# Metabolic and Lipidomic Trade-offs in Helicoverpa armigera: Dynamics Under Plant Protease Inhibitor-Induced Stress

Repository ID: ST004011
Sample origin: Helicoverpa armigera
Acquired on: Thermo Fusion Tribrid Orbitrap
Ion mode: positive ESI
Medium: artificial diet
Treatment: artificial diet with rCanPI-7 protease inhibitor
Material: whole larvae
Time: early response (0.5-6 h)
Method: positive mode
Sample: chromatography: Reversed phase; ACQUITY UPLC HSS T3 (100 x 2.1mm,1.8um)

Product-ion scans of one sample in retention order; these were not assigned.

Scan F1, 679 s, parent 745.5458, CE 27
strong (>30%): 184.0721
medium (5-30%): 604.5251
weak (<5%): 86.0960 208.2046 236.2357 547.5244

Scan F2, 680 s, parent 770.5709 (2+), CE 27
strong (>30%): 184.0720
medium (5-30%): 629.5370 770.5665
weak (<5%): 86.0959 146.9808 597.4814 598.4840 711.5086 781.5496

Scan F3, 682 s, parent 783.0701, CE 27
strong (>30%): 184.0722
weak (<5%): 86.0960 124.9992 185.0754

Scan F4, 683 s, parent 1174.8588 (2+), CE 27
strong (>30%): 184.0721
medium (5-30%): 86.0960 146.9809 597.4811 623.4965 624.4997 721.4725 747.4893 758.5654 780.5464 781.5499 784.5786 806.5616 807.5649
weak (<5%): 173.5020 185.0758 748.4907 785.5799

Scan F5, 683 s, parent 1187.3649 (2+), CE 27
strong (>30%): 184.0721 623.4968 806.5620
medium (5-30%): 86.0960 146.9808 598.4845 624.5005 747.4888 748.4914 780.5464 784.5800 807.5653
weak (<5%): 173.4965 597.4836 601.5139 721.4716 781.5493 808.5684

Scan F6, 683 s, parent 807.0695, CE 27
strong (>30%): 146.9809 623.4971 747.4891
medium (5-30%): 86.0960 601.5154 624.5005 748.4925
weak (<5%): 465.2348 467.2500 602.5186

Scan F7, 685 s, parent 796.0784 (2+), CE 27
strong (>30%): 184.0721
medium (5-30%): 86.0960 146.9808 623.4967 624.5001 747.4887 748.4918 784.5803 806.5618 807.5654
weak (<5%): 185.0756 601.5144 606.5498 612.5012 736.4915 785.5836

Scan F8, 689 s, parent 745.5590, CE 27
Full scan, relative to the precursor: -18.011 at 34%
strong (>30%): 604.5347
medium (5-30%): 184.0722 265.2509 603.5317
weak (<5%): 81.0695 83.0852 95.0851 97.1008 109.1007 121.1006 135.1161 266.2542

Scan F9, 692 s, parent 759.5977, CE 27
strong (>30%): 184.0723
medium (5-30%): 185.0753
weak (<5%): 86.0961

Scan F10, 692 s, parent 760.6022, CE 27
strong (>30%): 184.0723
medium (5-30%): 185.0754 186.0763
weak (<5%): 86.0960

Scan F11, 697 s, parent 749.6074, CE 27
strong (>30%): 184.0721
medium (5-30%): 185.0757
weak (<5%): 86.0960 124.9991 186.0765 706.4830

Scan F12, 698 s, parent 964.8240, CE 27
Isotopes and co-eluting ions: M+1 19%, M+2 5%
strong (>30%): 207.1005 208.1035 474.3995
medium (5-30%): 165.0901 209.1057 473.3963 475.4027
weak (<5%): 97.1008 111.1163 149.0953 153.0902 166.0934 195.1004 431.3859 432.3893 433.3925

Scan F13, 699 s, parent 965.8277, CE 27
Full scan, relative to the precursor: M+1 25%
strong (>30%): 207.1003 208.1036 474.3994 475.4026
medium (5-30%): 165.0900 209.1059 432.3889 473.3960 476.4056
weak (<5%): 97.1008 111.1163 149.0953 153.0902 166.0934 195.1004 196.1038 210.1085 433.3921

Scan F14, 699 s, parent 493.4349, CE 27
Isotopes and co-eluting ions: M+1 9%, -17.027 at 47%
strong (>30%): 207.1005 208.1038 209.1058 210.1083
medium (5-30%): 166.0934 434.3956 476.4058
weak (<5%): 83.0852 97.1008 98.1041 111.1163 112.1197 149.0953 150.0986 154.0935 165.0901 167.0958 433.3925

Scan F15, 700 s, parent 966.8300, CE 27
strong (>30%): 207.1002 208.1036 209.1058 474.3992 475.4024 476.4055
medium (5-30%): 165.0899 210.1084 473.3958 477.4080
weak (<5%): 97.1007 111.1162 149.0953 166.0933 195.1001 196.1040 432.3896 433.3928

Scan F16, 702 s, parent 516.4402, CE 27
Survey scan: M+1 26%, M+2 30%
strong (>30%): 143.0153 207.1001
medium (5-30%): 89.0049 115.0206 116.0239 144.0184 208.1037 473.3963
weak (<5%): 111.1161 124.9368 230.2320 275.9815 278.0858 324.8488 406.2399 488.7488

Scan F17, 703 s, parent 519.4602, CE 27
strong (>30%): 206.1889 207.1923
medium (5-30%): 148.8199 148.8306 148.8404 148.8526 148.8741 207.1001 208.1036 234.2195 235.2238 247.2629 295.0136 351.8433

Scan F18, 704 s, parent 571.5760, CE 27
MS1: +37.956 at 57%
strong (>30%): 571.5721
medium (5-30%): 285.2960 286.2994
weak (<5%): 283.2613 284.2647 284.2925 285.2683 286.2716 287.3027 311.2920 312.2954 312.3235 313.2984 313.3269 314.3016 314.3300 315.3338 553.5340

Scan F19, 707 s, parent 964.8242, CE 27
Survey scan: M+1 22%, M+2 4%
strong (>30%): 207.1003 208.1035 474.3992
medium (5-30%): 165.0900 209.1057 473.3959 475.4024
weak (<5%): 97.1007 111.1163 149.0951 153.0901 166.0933 195.1003 431.3856 432.3891 433.3919

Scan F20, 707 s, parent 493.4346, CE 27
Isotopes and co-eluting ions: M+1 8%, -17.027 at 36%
strong (>30%): 207.1003 208.1036 209.1057 210.1082
medium (5-30%): 166.0933 434.3953 476.4054
weak (<5%): 83.0851 97.1007 98.1041 111.1163 112.1196 149.0952 150.0984 165.0900 167.0960 196.1036 433.3924

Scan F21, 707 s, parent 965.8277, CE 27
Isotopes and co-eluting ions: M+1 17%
strong (>30%): 207.1002 208.1035 474.3991 475.4023
medium (5-30%): 165.0899 209.1058 432.3885 473.3957 476.4052
weak (<5%): 97.1007 111.1162 149.0953 153.0900 166.0931 195.1002 210.1082 431.3868 433.3925

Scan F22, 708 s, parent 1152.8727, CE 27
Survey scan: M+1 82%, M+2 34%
strong (>30%): 495.2631 551.3256 607.3880 663.4502
weak (<5%): 439.2008

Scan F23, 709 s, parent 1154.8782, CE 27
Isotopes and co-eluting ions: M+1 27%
strong (>30%): 496.2663 551.3253 552.3285 553.3317 607.3876 608.3907 609.3939 664.4532 665.4564
medium (5-30%): 495.2628 497.2692 663.4499
weak (<5%): 439.2008 440.2040

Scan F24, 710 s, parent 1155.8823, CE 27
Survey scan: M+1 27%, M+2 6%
strong (>30%): 496.2660 551.3250 552.3283 553.3316 607.3873 608.3905 609.3938 610.3969 664.4529 665.4562 666.4591
medium (5-30%): 495.2629 497.2690 498.2722 554.3345 663.4495
weak (<5%): 439.2003 440.2029

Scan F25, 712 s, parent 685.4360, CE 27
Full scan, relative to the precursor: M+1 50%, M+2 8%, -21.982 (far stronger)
strong (>30%): 685.4312
weak (<5%): 685.2927 685.3206 685.5706

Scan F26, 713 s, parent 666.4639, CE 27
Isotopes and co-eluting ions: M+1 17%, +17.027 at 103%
strong (>30%): 496.2661 497.2690 498.2719 553.3314 554.3343 610.3968
medium (5-30%): 440.2037 441.2069 442.2097 552.3284 609.3943 666.4590
weak (<5%): 385.1452 495.2621

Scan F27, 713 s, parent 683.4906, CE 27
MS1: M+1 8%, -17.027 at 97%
strong (>30%): 497.2689 498.2720 553.3314 554.3343 609.3936 610.3967 666.4590
medium (5-30%): 496.2658 552.3281
weak (<5%): 440.2044 441.2066 442.2100 608.3911

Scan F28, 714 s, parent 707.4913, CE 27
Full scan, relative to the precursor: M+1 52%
strong (>30%): 184.0721 495.2625 496.2657 551.3251 552.3281 566.5480 607.3875 608.3909 664.4542
medium (5-30%): 185.0756 186.0769 344.8615 471.3520 511.7267 558.2291 563.6484 639.4922 663.4490

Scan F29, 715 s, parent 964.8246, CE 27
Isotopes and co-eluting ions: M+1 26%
strong (>30%): 207.1002 208.1035 474.3991
medium (5-30%): 165.0901 209.1061 473.3959 475.4025
weak (<5%): 111.1162 149.0951 153.0900 195.1003 431.3854 432.3890 433.3920

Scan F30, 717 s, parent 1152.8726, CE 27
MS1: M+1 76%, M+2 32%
strong (>30%): 495.2626 551.3249 607.3872 663.4494
weak (<5%): 439.2003

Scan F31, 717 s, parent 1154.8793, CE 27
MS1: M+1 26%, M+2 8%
strong (>30%): 496.2659 551.3250 552.3282 553.3312 607.3872 608.3904 609.3937 664.4528 665.4562
medium (5-30%): 495.2626 497.2688 663.4493
weak (<5%): 439.2008 440.2032

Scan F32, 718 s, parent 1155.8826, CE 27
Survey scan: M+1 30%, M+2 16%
strong (>30%): 496.2658 551.3253 552.3281 553.3315 607.3873 608.3907 609.3938 610.3965 664.4532 665.4561 666.4595
medium (5-30%): 184.0720 495.2625 497.2686 498.2730 554.3339 663.4492
weak (<5%): 609.3369

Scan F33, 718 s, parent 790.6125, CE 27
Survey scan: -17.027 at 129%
strong (>30%): 184.0722 185.0757 186.0765
medium (5-30%): 187.0799 605.5457
weak (<5%): 86.0960 124.9991 790.6069

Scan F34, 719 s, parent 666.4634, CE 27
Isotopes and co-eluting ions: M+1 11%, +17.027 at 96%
strong (>30%): 496.2660 497.2691 498.2721 553.3316 554.3345 610.3969
medium (5-30%): 440.2038 441.2069 442.2097 552.3278 609.3945 666.4590
weak (<5%): 385.1441 495.2622

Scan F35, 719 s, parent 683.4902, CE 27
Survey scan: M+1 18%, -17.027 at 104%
strong (>30%): 497.2691 498.2720 553.3315 554.3345 610.3970 666.4593
medium (5-30%): 441.2067 496.2663 552.3277 609.3934 615.4920
weak (<5%): 440.2033 442.2087 495.2632 608.3911

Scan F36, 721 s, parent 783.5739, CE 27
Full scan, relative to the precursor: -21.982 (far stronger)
strong (>30%): 184.0721
medium (5-30%): 86.0960 146.9808 185.0756 578.5186 600.4983 724.4901 783.5655
weak (<5%): 599.4962

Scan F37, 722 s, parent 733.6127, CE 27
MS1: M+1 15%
strong (>30%): 184.0723
medium (5-30%): 185.0755 186.0764
weak (<5%): 86.0960

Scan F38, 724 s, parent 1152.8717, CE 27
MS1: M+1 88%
strong (>30%): 495.2625 551.3249 607.3871 663.4493
weak (<5%): 439.2003

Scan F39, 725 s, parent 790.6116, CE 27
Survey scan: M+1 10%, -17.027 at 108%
strong (>30%): 184.0721 185.0756 186.0764
medium (5-30%): 187.0798 605.5454
weak (<5%): 86.0960 124.9991 790.6088

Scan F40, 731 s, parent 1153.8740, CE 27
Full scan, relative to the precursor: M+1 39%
strong (>30%): 495.2626 551.3248 552.3282 588.5286 607.3870 608.3904 663.4493 664.4526
medium (5-30%): 496.2659
weak (<5%): 184.0720 207.0996 383.1371 439.2005 440.2039

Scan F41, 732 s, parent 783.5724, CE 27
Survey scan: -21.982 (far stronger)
strong (>30%): 184.0721
medium (5-30%): 86.0960 146.9808 185.0756 578.5186 600.4986 724.4905 783.5653
weak (<5%): 599.4967

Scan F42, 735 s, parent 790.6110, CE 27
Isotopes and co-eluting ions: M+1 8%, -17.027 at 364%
strong (>30%): 184.0721 185.0756 186.0764
medium (5-30%): 187.0798 605.5457
weak (<5%): 86.0960 790.6118

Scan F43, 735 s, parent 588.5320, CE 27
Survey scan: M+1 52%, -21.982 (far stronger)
strong (>30%): 588.5286
weak (<5%): 588.4163

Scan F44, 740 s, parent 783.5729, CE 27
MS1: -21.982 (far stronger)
strong (>30%): 184.0720
medium (5-30%): 86.0960 146.9808 185.0755 578.5186 600.4990 724.4904 783.5641
weak (<5%): 599.4963

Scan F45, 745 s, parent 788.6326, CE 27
strong (>30%): 184.0722
medium (5-30%): 185.0754 186.0762
weak (<5%): 86.0960

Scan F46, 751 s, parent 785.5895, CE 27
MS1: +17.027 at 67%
strong (>30%): 184.0720
medium (5-30%): 185.0755
weak (<5%): 86.0960 124.9991

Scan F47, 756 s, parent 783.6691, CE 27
strong (>30%): 184.0720
medium (5-30%): 146.9808 185.0755 600.4997
weak (<5%): 81.0694 86.0959 95.0850 107.0848 109.1005 119.0847 121.1004 123.1160 135.1159 147.1158 149.1315 161.1314 578.5172 724.4891

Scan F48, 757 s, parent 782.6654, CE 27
strong (>30%): 184.0719
medium (5-30%): 146.9807 599.4966
weak (<5%): 81.0694 86.0959 95.0850 107.0848 109.1005 119.0848 121.1003 135.1159 147.1158 159.1156 577.5150 599.5526 723.4875

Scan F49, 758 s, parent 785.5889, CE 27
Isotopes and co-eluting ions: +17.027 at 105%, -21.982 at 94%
strong (>30%): 184.0719
medium (5-30%): 185.0754
weak (<5%): 86.0959 146.9807 785.5784

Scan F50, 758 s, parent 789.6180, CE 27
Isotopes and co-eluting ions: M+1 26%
strong (>30%): 184.0723
medium (5-30%): 185.0751
weak (<5%): 86.0961

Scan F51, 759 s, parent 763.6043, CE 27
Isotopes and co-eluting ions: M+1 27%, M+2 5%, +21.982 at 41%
strong (>30%): 184.0721
medium (5-30%): 185.0754
weak (<5%): 86.0960 763.5988

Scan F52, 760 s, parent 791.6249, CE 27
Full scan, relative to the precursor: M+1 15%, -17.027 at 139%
strong (>30%): 184.0721 185.0755
medium (5-30%): 186.0763
weak (<5%): 86.0960 187.0799 791.6199

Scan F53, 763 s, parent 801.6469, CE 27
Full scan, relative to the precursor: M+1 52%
strong (>30%): 184.0722
weak (<5%): 86.0960 185.0755 660.5967

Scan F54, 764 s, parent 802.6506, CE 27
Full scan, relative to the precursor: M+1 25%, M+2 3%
strong (>30%): 184.0721
medium (5-30%): 185.0755
weak (<5%): 86.0960 622.6094 661.5997

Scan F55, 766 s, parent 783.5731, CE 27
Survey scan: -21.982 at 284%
strong (>30%): 184.0721
medium (5-30%): 185.0756 600.5575 724.5494
weak (<5%): 86.0960 124.9990 146.9808 599.5544 600.5014 783.5685

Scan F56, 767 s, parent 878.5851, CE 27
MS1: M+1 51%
strong (>30%): 146.9808 627.5280 751.5199 810.5928
medium (5-30%): 86.0960 605.5463
weak (<5%): 90.0643 95.0851 279.2298 467.2494 547.4678 549.4848 579.5259 615.4941

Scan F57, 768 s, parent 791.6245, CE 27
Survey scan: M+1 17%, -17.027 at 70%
strong (>30%): 184.0721 185.0755
medium (5-30%): 186.0763
weak (<5%): 86.0960 187.0797 791.6205

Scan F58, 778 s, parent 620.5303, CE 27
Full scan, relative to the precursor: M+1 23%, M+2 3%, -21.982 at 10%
strong (>30%): 620.5264
medium (5-30%): 224.2357 236.2356
weak (<5%): 234.2200 235.2234 254.2461 262.2510 264.2668 384.3799 590.5827 602.5823

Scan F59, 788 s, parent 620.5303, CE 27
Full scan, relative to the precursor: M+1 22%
strong (>30%): 620.5263
medium (5-30%): 236.2357
weak (<5%): 224.2354 234.2199 254.2452 262.2513 264.2674 321.2774 323.2926 602.5794

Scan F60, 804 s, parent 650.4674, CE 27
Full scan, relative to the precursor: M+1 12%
strong (>30%): 650.4641
weak (<5%): 335.2558 337.2711 338.3387 339.3236 348.1781 349.1809 387.2329 441.2896 442.2923 443.2951 444.2981 593.3992 594.4023 632.6289

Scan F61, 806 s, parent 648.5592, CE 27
strong (>30%): 441.2890 442.2923 592.3961 648.5567
medium (5-30%): 147.1160 291.1126 347.1748 348.1782 385.2265 386.2303

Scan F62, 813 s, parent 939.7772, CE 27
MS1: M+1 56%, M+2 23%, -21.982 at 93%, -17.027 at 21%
strong (>30%): 337.2324 657.5019
medium (5-30%): 335.2168 603.5299 625.5130 641.5079 655.4872 659.5164
weak (<5%): 606.5421 613.4792

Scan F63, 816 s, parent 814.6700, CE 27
strong (>30%): 184.0721 197.0796
weak (<5%): 81.0695 86.0960 95.0851

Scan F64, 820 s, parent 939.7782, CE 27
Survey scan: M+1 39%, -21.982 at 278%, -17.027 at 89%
strong (>30%): 335.2173 337.2327 655.4860 657.5014
medium (5-30%): 407.2234 407.2523 605.5452 622.5388 641.5075 659.5157 871.7192

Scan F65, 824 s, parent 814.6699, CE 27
strong (>30%): 184.0721
medium (5-30%): 197.0796 517.4217
weak (<5%): 81.0695 86.0960 95.0851 109.1007 519.4378 597.4839

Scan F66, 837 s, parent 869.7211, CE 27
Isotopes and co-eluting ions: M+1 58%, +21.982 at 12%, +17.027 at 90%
strong (>30%): 869.7139
medium (5-30%): 184.0721 321.2377 613.4758
weak (<5%): 95.0849 109.1005 185.0754 293.2065 319.2220 549.4838 571.4650 572.4717 578.5204 587.4602 599.4995 600.5011 615.4929 641.5064

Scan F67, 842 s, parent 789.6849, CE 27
strong (>30%): 184.0721
medium (5-30%): 185.0756
weak (<5%): 86.0960

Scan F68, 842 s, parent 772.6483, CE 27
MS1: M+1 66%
strong (>30%): 143.0152 184.0721
medium (5-30%): 89.0051 115.0206 161.0257 413.3056

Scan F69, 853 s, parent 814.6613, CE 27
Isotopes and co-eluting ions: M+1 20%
strong (>30%): 184.0721
medium (5-30%): 95.0850 197.0795 198.0829
weak (<5%): 81.0695 86.0960 107.0849 109.1005 121.1005 123.1161 135.1161 149.1315 199.0842

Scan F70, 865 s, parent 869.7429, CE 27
strong (>30%): 81.0695 184.0720 571.4683 572.4716 573.4841 599.4995 600.5025
medium (5-30%): 93.0695 95.0851 109.1006 121.1005 123.1160 135.1158 263.2346 337.2719 574.4867 575.4991 597.4842

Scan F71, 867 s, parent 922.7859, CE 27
strong (>30%): 81.0695 95.0850 597.4825 599.4994 605.5424 606.5477 607.5538 620.5273 621.5316 622.5403 625.5149
medium (5-30%): 109.1006 121.1005 135.1160 601.5138 603.5283 623.5462 627.5293

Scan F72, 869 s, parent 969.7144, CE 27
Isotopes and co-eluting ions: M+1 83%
strong (>30%): 901.7200
medium (5-30%): 599.4995 621.4815
weak (<5%): 129.1015

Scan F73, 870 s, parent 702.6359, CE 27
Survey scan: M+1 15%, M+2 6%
strong (>30%): 115.0207 143.0154 144.0188 145.0111
medium (5-30%): 89.0052 91.0010 116.0240 117.0164 161.0257 414.3094 415.3060
weak (<5%): 90.0084 162.0294 163.0216 413.3058

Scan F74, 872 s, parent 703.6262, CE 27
strong (>30%): 117.0164 143.0153 145.0111
medium (5-30%): 89.0051 91.0009 115.0206 116.0240 144.0188 146.0143 161.0257 163.0215 416.3056
weak (<5%): 90.0083 118.0197 162.0292 414.3076 415.3087
